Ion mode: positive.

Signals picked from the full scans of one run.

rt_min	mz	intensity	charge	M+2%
3.52	158.009	1.3e1	-	-
3.53	111.987	2.0e1	-	-
3.55	145.926	1.5e1	-	-
3.57	438.198	3.2e1	-	-
3.57	457.116	1.5e1	-	-
3.58	143.955	1.1e1	-	-
3.59	186.956	3.0e1	-	-
3.60	1161.288	6.4e1	-	-
3.60	607.600	5.2e1	-	-
3.60	597.134	2.5e1	-	-
3.61	584.146	4.8e1	-	-
3.61	635.077	3.6e1	-	-
3.61	680.075	3.5e1	-	-
3.61	634.562	1.8e1	-	-
3.62	579.125	4.8e1	-	-
3.63	693.076	5.5e1	-	-
3.63	436.174	5.4e1	-	-
3.63	130.166	1.1e1	-	-
3.65	177.056	6.5e1	1	-
3.65	468.020	1.1e1	-	-
3.66	467.125	4.9e1	-	-
3.66	114.969	1.2e1	-	-
3.67	449.109	5.1e1	-	-
3.67	436.171	4.2e1	-	-
3.67	158.005	1.2e1	-	-
3.68	467.112	5.5e1	-	-
3.68	186.958	4.1e1	-	-
3.69	406.171	2.0e1	-	-
3.70	113.964	6.2e1	-	-
3.70	147.045	3.0e1	-	-
3.70	112.957	1.5e1	-	-
3.74	115.963	2.1e1	-	-
3.75	111.018	3.6e1	-	-
3.77	265.155	4.1e1	-	-
3.77	112.015	1.5e1	-	-
3.78	145.926	1.4e1	-	-
3.80	680.066	4.3e1	-	-
3.81	1161.297	4.4e1	-	-
3.81	579.135	4.3e1	-	-
3.81	614.144	2.5e1	-	-
3.81	604.129	2.0e1	-	-
3.81	615.131	1.3e1	-	-
3.81	117.939	1.1e1	-	-
3.81	112.959	1.0e1	-	-
3.83	406.164	5.5e1	-	-
3.83	111.983	2.2e1	-	-
3.83	728.218	2.2e1	-	-
3.83	169.979	1.6e1	-	-
3.84	113.963	5.7e1	-	-
3.85	608.606	1.8e1	-	-
3.86	406.170	5.5e1	-	-
3.86	608.107	5.5e1	-	-
3.86	1215.212	4.5e1	1	36
3.86	112.021	1.1e1	-	-
3.86	338.546	3.3e1	2	-
3.86	114.972	1.7e1	-	-
3.88	600.103	3.9e1	-	-
3.89	1182.219	2.5e1	-	-
3.89	341.141	2.2e1	-	-
3.89	111.987	2.0e1	-	-
3.89	169.970	1.1e1	-	-
3.92	209.152	2.9e1	-	-
3.92	675.113	1.6e1	-	-
3.92	644.154	4.9e1	1	-
3.92	696.051	1.6e1	-	-
3.93	545.035	2.6e1	-	-
3.94	110.018	1.1e1	-	-
3.95	447.094	1.8e1	-	-
3.96	111.983	1.5e1	-	-
3.96	112.959	1.4e1	-	-
3.97	169.978	1.5e1	-	-
3.97	461.256	1.1e1	-	-
3.97	757.212	4.3e1	1	-
3.97	727.196	2.9e1	-	-
3.98	115.966	1.7e1	-	-
4.00	186.955	4.3e1	-	-
4.01	141.962	4.3e1	-	-
4.01	114.973	1.3e1	-	-
4.03	337.055	5.5e1	-	-
4.03	653.306	3.9e1	-	-
4.05	587.141	5.4e1	-	-
4.06	618.069	4.1e1	-	-
4.06	588.135	2.2e1	-	-
4.08	1069.120	4.7e1	-	-
4.09	613.155	1.7e1	-	-
4.10	481.975	2.8e1	-	-
4.10	110.018	1.4e1	-	-
4.12	841.074	1.8e1	-	-
4.13	151.037	3.4e1	-	-
4.15	1151.271	3.0e1	-	-
4.15	610.268	2.0e1	-	-
4.16	619.077	6.9e1	-	-
4.16	445.109	1.8e1	-	-
4.16	956.110	1.1e1	-	-
4.17	186.954	3.8e1	-	-
4.17	1184.217	2.4e1	-	-
4.18	594.126	1.6e1	-	-
4.18	145.926	1.2e1	-	-
4.18	171.992	1.1e1	-	-
4.19	114.971	1.5e1	-	-
